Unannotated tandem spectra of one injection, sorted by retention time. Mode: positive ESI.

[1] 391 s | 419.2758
98.984 403
108.048 55
155.011 999
171.118 64
183.041 379
315.228 56
337.210 76
339.229 94
357.246 67
417.259 794

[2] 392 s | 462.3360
98.983 279
127.016 267
155.011 556
183.041 696
198.129 351
211.136 228
266.189 155
337.276 999
338.189 291
338.279 220

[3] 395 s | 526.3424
98.983 74
155.012 107
173.022 168
341.305 999
342.308 194
354.303 121

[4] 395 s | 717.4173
307.232 113
335.261 78
467.189 488
468.186 73
491.262 999
492.270 224
615.287 133
643.282 93
657.295 248
685.301 235

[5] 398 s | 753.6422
149.132 116
163.148 96
177.165 80
195.139 129
249.185 93
263.201 87
323.273 98
341.284 163
359.295 999
360.298 284

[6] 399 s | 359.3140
95.085 438
107.085 645
109.101 459
121.101 724
133.100 359
135.117 999
147.116 295
149.133 740
163.148 267
189.164 262

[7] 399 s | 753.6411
135.116 96
149.132 137
163.148 94
195.138 143
249.185 107
263.201 94
323.274 133
341.284 175
359.294 999
360.298 274

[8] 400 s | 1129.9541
323.274 57
341.284 153
342.288 40
359.294 999
360.298 256

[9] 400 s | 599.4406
147.082 105
157.101 153
165.091 585
171.116 101
185.134 91
203.143 305
221.154 999
222.158 183
247.171 148
287.200 144

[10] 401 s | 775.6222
149.131 49
189.165 42
359.291 148
399.287 999
400.289 389
433.264 43
434.264 42
447.252 79

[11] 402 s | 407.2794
95.047 47
112.999 730
115.003 56
161.088 47
168.994 93
169.026 999
207.036 50
225.045 126
291.142 50
339.225 69

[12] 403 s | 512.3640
135.116 293
149.134 343
154.050 268
163.147 257
177.128 443
236.092 585
323.275 482
341.284 569
494.327 999
495.329 425

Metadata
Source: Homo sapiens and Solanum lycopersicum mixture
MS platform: maXis
Extract: 70/30 methanol/water, SPE Oasis HLB
Material: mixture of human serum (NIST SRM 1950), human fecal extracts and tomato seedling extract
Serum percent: 0
Dataset: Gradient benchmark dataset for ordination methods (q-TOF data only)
